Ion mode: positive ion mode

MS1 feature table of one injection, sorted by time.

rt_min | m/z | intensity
7.94 | 218.148 | 4.0e3
7.94 | 604.436 | 4.4e3
7.94 | 145.953 | 4.1e3
7.95 | 184.986 | 1.6e4
7.95 | 472.362 | 1.0e4
7.95 | 781.548 | 3.6e3
7.95 | 428.335 | 1.0e4
7.95 | 667.556 | 7.4e3
7.96 | 217.104 | 1.2e4
7.96 | 623.308 | 9.2e3
7.96 | 554.295 | 3.8e3
7.97 | 473.294 | 9.7e3
7.97 | 143.959 | 9.0e3
7.97 | 639.501 | 4.4e3
7.97 | 638.244 | 4.0e3
7.98 | 322.345 | 7.1e3
7.98 | 111.091 | 5.3e3
7.98 | 340.356 | 3.6e3
7.98 | 217.107 | 1.1e4
7.98 | 536.406 | 8.3e3
7.99 | 247.167 | 4.9e3
7.99 | 133.062 | 3.6e3
7.99 | 230.141 | 3.5e3
8.00 | 496.367 | 2.3e4
8.00 | 165.112 | 4.5e3
8.00 | 565.353 | 4.4e3
8.01 | 284.295 | 2.2e4
8.01 | 332.331 | 1.7e4
8.01 | 393.211 | 1.1e4
8.01 | 280.095 | 9.1e3
8.01 | 241.882 | 7.7e3
8.01 | 564.338 | 1.2e4
8.01 | 387.196 | 9.9e3
8.01 | 371.226 | 6.7e3
8.01 | 360.322 | 5.6e3
8.01 | 562.419 | 4.8e3
8.01 | 513.216 | 4.8e3
8.01 | 445.334 | 4.6e3
8.01 | 220.026 | 4.4e3
8.01 | 466.533 | 3.8e3
8.01 | 530.206 | 3.7e3
8.02 | 518.357 | 1.5e4
8.02 | 118.064 | 1.1e4
8.02 | 406.536 | 1.0e4
8.02 | 445.229 | 9.2e3
8.02 | 497.382 | 6.1e3
8.02 | 400.305 | 4.4e3
8.02 | 540.335 | 4.3e3
8.03 | 577.413 | 1.5e4
8.03 | 422.301 | 1.3e4
8.03 | 163.097 | 4.9e3
8.03 | 605.552 | 4.3e3
8.03 | 190.107 | 3.6e3
8.03 | 217.104 | 1.1e4
8.03 | 230.138 | 3.9e3
8.04 | 460.270 | 5.5e3
8.04 | 354.285 | 6.9e3
8.04 | 400.301 | 3.9e3
8.06 | 104.106 | 6.9e3
8.07 | 421.233 | 4.0e3
8.07 | 603.391 | 3.5e3
8.08 | 641.132 | 3.9e3
8.08 | 560.406 | 2.6e4
8.08 | 393.219 | 8.6e3
8.08 | 564.438 | 7.0e3
8.08 | 449.140 | 5.7e3
8.08 | 465.242 | 5.6e3
8.08 | 659.375 | 4.8e3
8.09 | 437.192 | 2.0e4
8.09 | 158.963 | 1.2e4
8.09 | 517.128 | 5.4e3
8.09 | 301.212 | 5.2e3
8.09 | 776.509 | 3.8e3
8.09 | 768.589 | 3.6e3
8.09 | 586.421 | 1.6e4
8.09 | 226.952 | 8.3e3
8.09 | 471.332 | 4.5e3
8.09 | 352.196 | 3.7e3
8.10 | 495.359 | 3.6e3
8.11 | 872.535 | 3.6e3
8.12 | 158.153 | 4.5e3
8.13 | 450.291 | 1.1e4
8.13 | 564.341 | 7.0e3
8.13 | 587.459 | 5.6e3
8.13 | 584.406 | 5.3e3
8.13 | 475.157 | 4.5e3
8.13 | 543.144 | 3.9e3
8.13 | 639.496 | 2.1e4
8.13 | 546.389 | 1.3e4
8.13 | 568.374 | 1.2e4
8.13 | 359.239 | 8.8e3
8.13 | 689.499 | 8.5e3
8.13 | 816.583 | 7.8e3
8.13 | 441.298 | 7.3e3
8.13 | 711.405 | 6.7e3
8.13 | 790.564 | 6.7e3
8.13 | 788.552 | 6.1e3
8.13 | 713.432 | 5.9e3
8.13 | 703.564 | 5.4e3
8.13 | 759.569 | 5.3e3
